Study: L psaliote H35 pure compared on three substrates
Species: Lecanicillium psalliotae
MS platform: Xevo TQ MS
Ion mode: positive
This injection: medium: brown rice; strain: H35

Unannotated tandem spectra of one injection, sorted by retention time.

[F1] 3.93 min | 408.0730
(111.0555, 156),(113.0685, 127),(207.0272, 112),(245.0433, 79),(263.0502, 101),(268.0991, 156),(273.0400, 105),(291.0475, 95),(307.0656, 92),(309.0845, 98),(322.0835, 107),(324.1213, 157),(335.0881, 133),(348.0623, 89),(351.0844, 110),(352.1022, 102),(353.0979, 80),(362.0994, 131),(363.0839, 186),(377.0648, 189),(380.1120, 1000),(381.0977, 126),(381.1173, 336),(390.0934, 156),(390.1182, 79),(390.2758, 76),(391.0401, 108),(391.0809, 571),(391.2039, 72),(392.0849, 157).

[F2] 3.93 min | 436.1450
(95.0494, 67),(241.0849, 52),(283.0981, 132),(295.0620, 63),(297.0751, 78),(300.1202, 195),(301.1245, 59),(309.0756, 95),(311.0911, 77),(321.0765, 101),(323.0518, 113),(323.0908, 96),(324.0591, 194),(325.0605, 60),(335.0558, 71),(339.0868, 122),(341.0987, 53),(342.1331, 217),(349.0673, 86),(351.0849, 132),(366.0728, 68),(367.0806, 1000),(368.0848, 220),(369.0944, 65),(391.1577, 56),(393.0936, 57),(395.0742, 385),(396.0784, 96),(397.0917, 57),(406.0922, 97),(407.2883, 113),(417.0612, 95),(418.1649, 148),(419.2597, 103),(421.0902, 53).

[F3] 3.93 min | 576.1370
(135.0430, 398),(140.0721, 544),(154.0843, 573),(188.0720, 460),(323.0876, 457),(346.1265, 442),(361.0669, 398),(363.0862, 391),(377.0620, 897),(378.0680, 503),(379.0762, 576),(393.0960, 459),(395.0697, 681),(397.0893, 480),(397.1080, 451),(405.0601, 584),(407.0746, 423),(437.0855, 761),(498.1137, 531),(515.1341, 598),(526.1097, 726),(527.1180, 530),(531.1380, 463),(532.1531, 375),(544.1170, 405),(545.1356, 595),(546.1376, 400),(558.1395, 1000),(558.1934, 367),(559.1331, 473).

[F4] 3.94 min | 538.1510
(180.0645, 493),(307.0973, 432),(324.1277, 363),(339.0854, 912),(348.1695, 496),(351.0855, 479),(366.0745, 392),(367.0778, 843),(382.1460, 823),(422.1633, 344),(425.0864, 740),(426.1269, 640),(427.1010, 376),(440.1329, 359),(455.0991, 525),(477.1918, 378),(492.1267, 564),(493.1791, 425),(496.1965, 418),(499.2973, 367),(500.2509, 1000),(504.1518, 376),(509.1568, 384),(521.1443, 726),(522.2069, 447),(523.2156, 822),(538.1479, 911).

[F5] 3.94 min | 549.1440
(120.0794, 109),(180.0660, 121),(239.0693, 117),(262.1078, 140),(267.1023, 163),(299.0582, 131),(309.0750, 303),(310.0805, 120),(311.0971, 139),(323.0902, 624),(325.0709, 143),(327.0863, 142),(339.0851, 261),(341.0930, 137),(341.1061, 170),(349.0695, 214),(351.0847, 389),(353.0693, 171),(367.0820, 362),(377.0682, 161),(379.0787, 214),(381.0821, 147),(395.0742, 1000),(435.0713, 858),(436.0756, 285),(437.0864, 302),(446.1059, 128),(449.0847, 158),(502.1486, 162),(504.1750, 205),(506.1492, 110),(532.1584, 353),(532.3329, 126),(534.1465, 135).

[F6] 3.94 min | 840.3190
(109.0644, 767),(135.0441, 1000),(140.0696, 458),(154.0872, 428),(166.0498, 524),(180.0681, 750),(222.0736, 348),(248.0897, 264),(262.1069, 825),(272.1234, 295),(274.1044, 456),(288.1198, 750),(288.1360, 304),(306.1360, 304),(323.0892, 275),(419.1392, 285),(484.1537, 285),(487.1012, 330),(487.1439, 443),(489.1737, 312),(513.1622, 265),(625.2075, 286),(626.2175, 358),(652.1805, 468),(668.2004, 415),(684.2051, 343),(779.2652, 325),(805.2614, 503),(807.2576, 304),(822.2515, 686),(822.2857, 347),(823.2055, 306),(823.2584, 441),(823.3218, 281),(824.2595, 404),(840.3246, 473).

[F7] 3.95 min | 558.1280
(135.0456, 423),(137.0588, 385),(154.0882, 520),(180.0662, 478),(193.0485, 340),(211.1071, 433),(261.0652, 489),(343.1093, 349),(358.1234, 428),(363.0769, 383),(367.1425, 389),(379.0757, 479),(384.1021, 823),(405.1217, 418),(427.1218, 387),(447.0668, 454),(450.0869, 395),(456.2099, 406),(515.1360, 652),(516.2056, 553),(526.2049, 994),(529.2570, 380),(539.2390, 475),(540.1455, 523),(541.2885, 957),(542.1581, 388),(542.2006, 460),(542.2482, 382),(558.1345, 1000).

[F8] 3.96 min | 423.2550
(81.0447, 132),(127.0494, 243),(251.1178, 104),(279.1121, 159),(324.2226, 99),(329.0911, 69),(337.1544, 173),(357.0788, 254),(366.1285, 73),(367.1659, 1000),(368.1708, 191),(377.2798, 255),(381.1030, 72),(382.1477, 74),(405.0645, 73),(405.2763, 249),(406.2746, 111),(407.0736, 96),(407.2905, 409),(408.1552, 135),(408.2908, 89).

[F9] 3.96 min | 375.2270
(135.0440, 197),(192.0989, 178),(209.0770, 285),(265.0847, 189),(274.2066, 272),(275.2173, 534),(287.2224, 162),(288.1600, 898),(289.1641, 407),(304.1743, 348),(318.0605, 202),(333.0704, 202),(334.1329, 184),(343.2380, 1000),(344.2386, 306),(346.1500, 449),(346.1646, 977),(349.0719, 314),(350.0693, 171),(357.1017, 226),(357.2035, 246),(358.1081, 214).

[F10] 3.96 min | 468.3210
(95.0497, 36),(123.0433, 14),(124.0398, 16),(135.0435, 16),(137.0607, 31),(154.0868, 20),(165.0550, 27),(175.0384, 14),(177.0537, 13),(180.0668, 18),(205.0488, 44),(211.1327, 13),(212.1363, 18),(218.0810, 14),(222.0761, 18),(233.0799, 25),(273.1136, 18),(274.1422, 24),(283.0983, 14),(299.0944, 15),(300.1235, 1000),(301.1050, 45),(313.1063, 32),(318.1339, 57),(323.0902, 14),(336.1579, 14),(341.1028, 36),(342.1309, 26),(359.1131, 15),(380.1479, 14),(418.1646, 25),(436.1737, 94),(451.1740, 19),(452.1774, 16),(453.2658, 15),(454.1837, 86).

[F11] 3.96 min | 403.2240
(173.0931, 576),(205.0733, 534),(230.0393, 492),(251.1311, 587),(274.1600, 591),(276.0494, 610),(302.1927, 486),(303.2006, 666),(362.1379, 526),(374.1571, 469),(376.1556, 912),(378.0531, 482),(385.0989, 604),(385.1679, 634),(385.2328, 650),(385.2592, 817),(386.1214, 505),(387.2237, 1000),(387.2700, 887),(388.2414, 882).

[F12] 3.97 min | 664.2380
(135.0416, 73),(137.0590, 45),(153.0534, 62),(154.0869, 93),(180.0632, 54),(262.1074, 69),(274.1078, 50),(288.1136, 63),(288.1266, 53),(301.1006, 49),(465.1292, 45),(507.0754, 47),(533.0516, 102),(534.0474, 57),(550.0762, 1000),(551.0723, 254),(551.0978, 90),(552.0762, 83),(552.1088, 48),(590.2256, 47),(596.2787, 53),(619.2501, 49),(620.0837, 51),(621.1453, 73),(622.1882, 200),(623.1926, 70),(645.2384, 52),(645.2740, 52),(646.1174, 61),(646.1396, 142),(646.2177, 92),(648.2499, 50),(649.2482, 56),(664.2395, 667).

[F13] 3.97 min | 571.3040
(86.0960, 1000),(154.0853, 522),(216.0985, 443),(233.1308, 342),(311.0877, 469),(324.0999, 442),(327.0795, 361),(331.1228, 521),(337.0648, 375),(353.1120, 330),(359.1430, 583),(367.0771, 356),(369.0948, 561),(375.1075, 677),(380.1076, 325),(381.0570, 360),(398.0898, 384),(399.0789, 393),(415.1068, 393),(441.1920, 323),(443.1253, 376),(510.1873, 410),(511.2348, 432),(529.3130, 331),(539.1746, 362),(540.2391, 422),(542.1891, 598),(552.1382, 346),(554.2108, 339),(555.1450, 443),(555.1864, 331),(556.2136, 432).

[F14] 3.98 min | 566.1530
(154.0859, 107),(172.0969, 57),(295.0606, 27),(296.0657, 21),(297.0756, 55),(299.0883, 18),(309.0756, 68),(310.0808, 18),(311.0902, 19),(321.0756, 22),(323.0542, 63),(323.0913, 48),(324.0637, 137),(325.0690, 65),(326.0724, 19),(327.0857, 19),(338.0765, 40),(339.0855, 97),(340.0884, 25),(341.0997, 39),(349.0706, 40),(351.0863, 60),(352.0883, 17),(366.0722, 47),(367.0806, 1000),(368.0837, 215),(369.0896, 59),(379.0804, 22),(395.0760, 332),(396.0796, 85),(397.0890, 38),(435.0707, 49),(502.1505, 19),(520.1585, 63),(521.1578, 22),(548.1538, 51).

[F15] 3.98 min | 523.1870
(166.0527, 14),(248.0867, 16),(250.1077, 66),(251.1067, 21),(274.1039, 22),(300.1195, 17),(309.0817, 13),(312.1227, 17),(325.0711, 14),(339.0857, 19),(345.1272, 15),(351.0882, 30),(353.0975, 20),(355.1166, 30),(358.1631, 183),(359.1687, 47),(367.0798, 48),(381.0942, 177),(384.1436, 1000),(385.1462, 249),(386.1515, 45),(391.0427, 26),(408.0776, 15),(413.1326, 116),(414.1348, 16),(463.2483, 23),(476.1653, 14),(494.1769, 329),(495.2068, 15),(504.1208, 21),(504.1607, 18),(505.1338, 31),(505.1754, 18),(505.2034, 41),(506.1464, 40),(508.2007, 15).

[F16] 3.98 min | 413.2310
(86.0972, 125),(95.0505, 47),(140.0724, 38),(152.0704, 45),(160.1330, 42),(180.1386, 138),(190.1204, 84),(208.1339, 1000),(209.1356, 207),(210.1411, 50),(222.0727, 32),(226.1433, 231),(236.1270, 59),(265.0995, 36),(275.2107, 200),(293.2211, 121),(294.2234, 44),(303.2062, 103),(321.1855, 61),(321.2169, 52),(331.2011, 36),(339.0909, 34),(349.2491, 55),(351.0838, 48),(367.0854, 41),(367.2574, 190),(377.2419, 297),(378.2456, 104),(395.2529, 350),(396.1029, 35),(396.2409, 33),(396.2585, 96),(397.0898, 52).

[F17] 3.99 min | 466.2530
(97.1007, 552),(124.0379, 430),(139.1117, 422),(175.1129, 520),(193.1131, 551),(193.1246, 633),(211.1339, 1000),(229.0898, 346),(233.0789, 340),(293.2103, 349),(402.1409, 701),(403.1463, 387),(408.0826, 395),(422.1931, 369),(425.0821, 321),(425.2265, 867),(435.0744, 402),(437.2419, 886),(438.2515, 704),(448.2516, 397),(449.0800, 680),(450.1232, 348),(451.0770, 307),(451.1677, 875),(451.2195, 452),(451.2527, 344),(451.3079, 448).

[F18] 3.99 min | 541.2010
(166.0503, 83),(229.1548, 74),(251.1166, 101),(279.1127, 344),(284.0926, 75),(312.0818, 73),(313.2507, 108),(348.1643, 355),(348.1848, 88),(349.1702, 80),(358.1633, 175),(376.1722, 157),(381.1421, 139),(384.1453, 1000),(385.1435, 256),(391.0767, 87),(407.1145, 163),(409.0977, 82),(427.0905, 71),(442.1489, 186),(463.1099, 118),(465.1030, 70),(480.1358, 87),(494.2252, 115),(510.1574, 68),(511.1469, 80),(523.2061, 574),(524.2100, 173),(525.2214, 90).

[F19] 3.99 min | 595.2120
(86.0957, 284),(166.0492, 259),(175.0743, 233),(180.0639, 292),(194.1153, 231),(211.1457, 280),(222.0722, 251),(259.0967, 317),(285.0785, 334),(312.1197, 256),(314.0966, 279),(317.0991, 449),(324.2314, 258),(343.0844, 228),(354.1360, 407),(367.0793, 295),(379.0782, 226),(396.1467, 299),(397.0911, 316),(398.1539, 285),(409.3174, 300),(412.1699, 261),(424.1415, 560),(425.1414, 287),(437.3158, 270),(438.1546, 1000),(439.1623, 244),(442.1460, 585),(456.1505, 314),(456.1705, 249),(457.1762, 232),(464.1329, 351),(482.1447, 559),(496.1550, 300),(577.2183, 724),(578.2219, 241).

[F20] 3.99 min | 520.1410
(135.0445, 104),(250.1015, 113),(309.0741, 136),(311.0831, 75),(321.0762, 137),(322.0822, 138),(323.0898, 751),(324.0935, 291),(325.1054, 131),(335.0486, 88),(337.0711, 108),(339.0831, 94),(349.0710, 1000),(350.0768, 334),(351.0831, 250),(352.0909, 136),(353.0979, 73),(358.1660, 106),(363.0832, 78),(367.0792, 83),(381.0893, 89),(384.1432, 665),(407.0773, 74),(409.0910, 143),(413.1342, 132),(459.1439, 82),(474.1514, 250),(478.2060, 224),(492.1668, 84),(501.2180, 87),(502.1475, 189),(504.1225, 104),(505.1931, 93).

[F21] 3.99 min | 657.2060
(109.0297, 134),(154.0849, 180),(288.1260, 136),(319.1986, 144),(325.0716, 150),(349.0709, 221),(351.1722, 189),(367.0720, 168),(367.0881, 155),(377.0610, 140),(381.0973, 193),(383.1078, 145),(391.0803, 462),(407.0800, 248),(409.0918, 264),(423.1097, 852),(424.1104, 329),(425.0810, 223),(425.1055, 196),(426.0899, 165),(435.0663, 167),(449.0898, 132),(453.0816, 253),(467.0898, 146),(477.1404, 141),(485.0883, 307),(485.1097, 1000),(486.1121, 344),(511.0520, 214),(525.1102, 179),(544.1592, 190),(545.1541, 132),(562.1776, 374),(607.2912, 162),(624.1437, 229),(657.2092, 915).

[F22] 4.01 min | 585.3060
(109.0637, 186),(154.0872, 164),(288.1264, 234),(302.0870, 182),(311.0949, 204),(339.0882, 233),(367.0746, 297),(368.0844, 203),(369.0986, 211),(391.0841, 196),(395.0764, 300),(396.0756, 256),(413.0866, 176),(428.1225, 184),(440.2034, 246),(453.0895, 165),(454.2154, 278),(454.2743, 229),(468.2206, 162),(472.1250, 264),(472.2298, 208),(485.2245, 719),(485.2437, 223),(486.2445, 233),(528.2171, 229),(553.2896, 577),(554.2007, 305),(554.2924, 256),(556.2127, 1000),(567.1708, 277),(567.3071, 815),(568.3176, 263),(570.1947, 349).

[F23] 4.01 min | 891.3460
(109.0654, 549),(135.0448, 836),(140.0710, 457),(153.0577, 437),(154.0890, 725),(177.0523, 412),(220.1020, 457),(248.0916, 834),(262.1121, 702),(288.1235, 986),(425.0972, 488),(435.1106, 398),(464.1471, 419),(519.1373, 700),(545.1547, 555),(563.1599, 391),(586.1369, 406),(602.1891, 433),(638.2021, 441),(658.2086, 404),(666.2011, 677),(676.2307, 482),(684.2072, 938),(686.2054, 395),(702.2239, 671),(703.2241, 444),(742.2190, 732),(760.2244, 1000),(776.2642, 661),(777.2575, 473),(855.2910, 515),(859.2814, 559),(872.3144, 404),(873.2803, 464),(874.3044, 771),(875.3236, 504).

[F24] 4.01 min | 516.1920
(135.0432, 1000),(154.0862, 337),(180.0637, 298),(193.0487, 286),(217.0860, 235),(219.1028, 364),(257.0817, 268),(262.1073, 331),(288.1258, 449),(301.1379, 319),(345.0955, 354),(404.1060, 231),(478.2082, 300),(484.1968, 360),(486.1995, 354),(498.1740, 275),(498.3227, 254),(499.0898, 277),(499.3120, 222),(500.1417, 240),(500.1862, 267),(516.1844, 442).

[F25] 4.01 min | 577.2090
(135.0450, 543),(140.0706, 471),(154.0870, 538),(180.0673, 784),(262.1141, 538),(309.0768, 646),(322.1111, 463),(323.0535, 454),(325.1530, 479),(351.0916, 784),(367.0802, 480),(376.1712, 513),(377.0741, 461),(379.0850, 1000),(407.0762, 683),(409.0925, 588),(420.1472, 501),(424.1404, 718),(464.1375, 551),(465.0782, 774),(502.1069, 525),(526.1145, 461),(558.1354, 843),(558.2868, 623),(559.1824, 729),(560.1366, 480),(561.2144, 545),(562.1782, 696).

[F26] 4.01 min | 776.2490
(109.0687, 421),(135.0414, 462),(154.0863, 354),(180.0659, 539),(248.0936, 320),(262.1065, 1000),(274.1082, 437),(288.1230, 875),(289.1299, 271),(290.1276, 244),(309.0755, 270),(323.0873, 344),(335.0941, 319),(367.0854, 302),(393.0947, 384),(409.0913, 385),(411.1161, 329),(423.1146, 257),(437.1001, 299),(439.0968, 574),(451.1283, 308),(462.1208, 244),(477.1154, 452),(478.1213, 467),(479.1424, 336),(495.1184, 256),(497.1479, 257),(545.1375, 309),(559.1422, 236),(583.1161, 245),(596.2314, 255),(604.2172, 240),(605.1381, 238),(651.2078, 236),(664.1585, 297),(725.2206, 245).

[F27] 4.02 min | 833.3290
(109.0653, 769),(135.0463, 1000),(154.0813, 469),(154.0892, 391),(246.1515, 374),(248.0946, 439),(262.1082, 501),(274.1026, 406),(288.1158, 518),(288.1295, 603),(300.1251, 397),(306.1348, 394),(367.0977, 322),(378.1151, 329),(417.0631, 334),(417.1364, 339),(456.1583, 325),(460.1472, 675),(502.1788, 345),(512.1139, 350),(567.1440, 316),(579.2234, 379),(591.1683, 344),(628.1944, 574),(643.1957, 373),(670.1965, 332),(732.2133, 357),(797.2468, 316),(814.2456, 332),(814.2831, 515),(815.3763, 427),(815.4351, 459),(816.3807, 433),(817.2393, 349),(818.3180, 320),(833.3350, 715).

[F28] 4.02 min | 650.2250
(135.0452, 453),(154.0871, 209),(166.0537, 177),(248.0927, 177),(262.1071, 198),(274.1029, 359),(288.1245, 382),(436.0996, 244),(442.1362, 210),(452.1527, 194),(461.1480, 187),(472.1425, 199),(481.1188, 170),(482.1452, 213),(509.2669, 209),(518.1555, 262),(519.1637, 181),(536.1406, 191),(537.2149, 182),(549.1839, 220),(577.1976, 236),(591.2301, 227),(591.2608, 179),(592.2396, 182),(613.2213, 186),(618.2156, 234),(618.3192, 315),(619.3132, 232),(631.2382, 246),(632.2449, 173),(633.2147, 262),(650.2274, 1000).

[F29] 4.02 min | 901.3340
(109.0655, 585),(135.0451, 416),(140.0718, 235),(154.0878, 1000),(180.0651, 667),(246.1107, 243),(248.0891, 292),(262.1071, 836),(274.1068, 443),(286.1322, 276),(288.1141, 604),(288.1295, 593),(289.1260, 406),(306.1400, 249),(347.1266, 238),(412.1128, 239),(415.1126, 237),(421.1293, 390),(437.1595, 229),(457.1117, 278),(502.1718, 251),(526.1520, 234),(530.1340, 312),(548.1387, 229),(594.1749, 256),(609.1794, 234),(629.1974, 240),(642.2136, 371),(658.1950, 243),(686.2332, 281),(753.2247, 223),(787.2687, 424),(883.3085, 247),(884.2811, 271),(885.3177, 285),(901.3348, 816).

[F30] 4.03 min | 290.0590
(51.9505, 185),(81.0676, 237),(107.0511, 195),(109.0652, 337),(110.0648, 219),(138.0212, 422),(139.0334, 198),(154.0852, 257),(164.0344, 469),(166.0504, 211),(175.0747, 199),(180.0297, 787),(181.0666, 204),(197.1016, 195),(202.0865, 322),(208.0028, 186),(220.0956, 183),(247.0992, 288),(248.0522, 1000),(248.0895, 743),(249.0553, 281),(249.1640, 215),(262.1059, 347),(272.0900, 609),(273.0810, 244),(274.1408, 318),(275.1491, 220).

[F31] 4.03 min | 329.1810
(230.1755, 155),(231.1851, 230),(242.1777, 488),(243.1792, 127),(247.0406, 132),(249.0851, 141),(257.1187, 208),(258.1292, 273),(259.1131, 141),(273.1586, 615),(274.1659, 155),(275.0722, 275),(275.0963, 168),(285.0618, 201),(287.1385, 242),(288.1563, 324),(289.1954, 186),(298.1294, 341),(310.0797, 195),(313.0532, 305),(314.1996, 1000).

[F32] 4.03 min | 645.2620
(137.0619, 206),(154.0858, 356),(175.0760, 267),(259.0954, 213),(285.0734, 225),(288.1238, 240),(312.1261, 214),(314.1053, 204),(317.1008, 313),(323.0547, 174),(325.0723, 370),(327.0833, 205),(328.1238, 318),(343.0844, 503),(354.1356, 315),(361.0884, 321),(368.1474, 187),(396.1429, 335),(397.0477, 175),(412.1789, 537),(430.1908, 230),(438.1274, 199),(438.1560, 979),(439.1585, 331),(442.1503, 182),(456.1663, 1000),(457.1634, 333),(468.1586, 174),(473.1104, 181),(496.1617, 445),(513.1913, 224),(514.1693, 191),(591.2286, 343),(609.2438, 430),(627.2570, 368),(645.2526, 192).

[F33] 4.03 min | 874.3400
(109.0646, 284),(135.0467, 648),(154.0864, 629),(166.0520, 207),(180.0656, 358),(262.1065, 339),(274.1100, 195),(288.1237, 644),(419.1161, 305),(447.1111, 593),(448.1158, 199),(487.1275, 192),(505.1539, 363),(520.1660, 188),(531.1276, 292),(545.1425, 205),(562.1525, 201),(563.1526, 189),(576.2080, 200),(606.1665, 228),(612.2141, 193),(660.2300, 189),(666.1890, 205),(667.2054, 205),(668.2060, 204),(680.2061, 209),(684.2081, 1000),(685.2045, 653),(702.2062, 353),(702.2318, 236),(703.2260, 224),(714.2214, 207),(827.2752, 217),(838.3033, 211),(841.3030, 234),(856.2780, 212).

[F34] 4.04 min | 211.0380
(131.9309, 166),(138.0931, 218),(140.0547, 198),(155.0884, 201),(157.0664, 293),(157.1024, 205),(167.0828, 222),(169.0774, 1000),(169.1025, 164),(171.0616, 270),(171.0940, 271),(171.1200, 309),(180.0884, 289),(183.1136, 338),(184.0805, 322),(185.1279, 250),(192.0714, 244),(193.0475, 156),(193.0785, 926),(194.0774, 161),(195.0630, 435),(196.0591, 214),(197.0865, 223).

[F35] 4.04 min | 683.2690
(86.0984, 161),(109.0295, 294),(109.0625, 172),(135.0443, 186),(153.0522, 240),(166.0490, 176),(180.0648, 176),(219.1003, 194),(262.0998, 192),(262.1120, 151),(288.1198, 333),(300.0865, 155),(301.1072, 146),(382.1446, 155),(451.1628, 145),(453.1667, 165),(471.1756, 147),(472.1747, 170),(571.1868, 1000),(572.1880, 233),(572.2112, 209),(582.1839, 180),(651.2549, 291),(652.1923, 236),(652.2459, 265),(652.2733, 143),(653.1959, 170),(664.2053, 133),(664.2443, 143),(666.2084, 427),(666.2471, 216).

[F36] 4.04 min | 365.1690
(135.0458, 67),(295.0636, 98),(296.0644, 144),(297.0820, 115),(303.2474, 100),(305.1911, 141),(321.0749, 69),(321.2502, 66),(323.0562, 84),(323.0916, 76),(324.0643, 337),(325.0721, 139),(329.2227, 146),(337.0680, 71),(339.0874, 171),(340.0877, 84),(346.1324, 65),(347.1973, 1000),(348.1994, 271),(349.0695, 94),(350.0667, 91),(365.1638, 140).

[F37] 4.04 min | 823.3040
(109.0639, 369),(110.0698, 218),(135.0443, 903),(140.0686, 383),(154.0869, 850),(166.0483, 307),(180.0654, 705),(182.0763, 215),(191.0672, 206),(193.0484, 207),(262.1091, 806),(274.1085, 366),(283.1011, 226),(288.1203, 1000),(302.0563, 266),(489.1676, 209),(511.1397, 299),(582.1758, 276),(622.1934, 206),(626.1931, 268),(634.2189, 205),(640.2264, 320),(645.2222, 222),(648.1830, 242),(652.2052, 278),(663.1868, 222),(666.2003, 291),(684.2117, 532),(708.2576, 313),(709.2105, 326),(775.2388, 206),(804.4190, 238),(805.2493, 287),(806.4541, 210),(807.2645, 446),(823.2996, 292).

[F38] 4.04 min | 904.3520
(109.0639, 209),(135.0437, 324),(140.0714, 373),(154.0874, 527),(166.0491, 201),(180.0642, 611),(248.0953, 364),(262.1089, 626),(274.1062, 317),(288.1230, 1000),(289.1227, 272),(299.0437, 185),(306.1311, 231),(368.1793, 204),(381.2465, 191),(414.1507, 198),(419.1541, 192),(435.1203, 369),(463.1375, 186),(560.1616, 215),(563.1431, 188),(566.1780, 245),(567.1581, 303),(570.1829, 192),(571.0948, 187),(684.2041, 290),(686.2069, 179),(697.2245, 215),(702.2015, 198),(732.1595, 259),(756.2358, 181),(808.2458, 213),(853.2778, 225),(870.3272, 218),(873.3007, 266),(886.3285, 406).

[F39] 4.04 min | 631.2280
(70.0662, 592),(86.0967, 672),(135.0442, 615),(140.0720, 519),(154.0883, 427),(160.1353, 363),(166.0498, 466),(180.0674, 432),(183.1484, 861),(194.1179, 349),(199.1791, 378),(211.1445, 913),(217.1327, 319),(227.1694, 376),(245.1279, 365),(262.1013, 417),(274.1105, 539),(288.1251, 671),(291.1737, 323),(303.0557, 346),(324.2260, 676),(347.1184, 296),(348.0792, 313),(358.2111, 299),(361.0935, 311),(531.1641, 296),(551.1905, 309),(577.1956, 393),(595.2017, 314),(596.2108, 353),(613.2039, 498),(614.1843, 373),(631.2202, 1000).

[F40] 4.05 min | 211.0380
(141.0700, 472),(144.0808, 411),(153.0732, 488),(155.0855, 439),(157.1008, 494),(167.0609, 391),(167.0774, 361),(169.0704, 328),(169.0969, 522),(170.0769, 379),(170.1082, 516),(171.0738, 368),(171.1089, 382),(182.1023, 378),(183.1183, 1000),(185.0985, 333),(185.1291, 469),(192.0643, 314),(193.0495, 893),(194.0794, 428),(195.0704, 673),(195.0857, 545),(195.1185, 466),(196.0785, 762),(196.1196, 424),(197.0836, 406),(198.1055, 810).
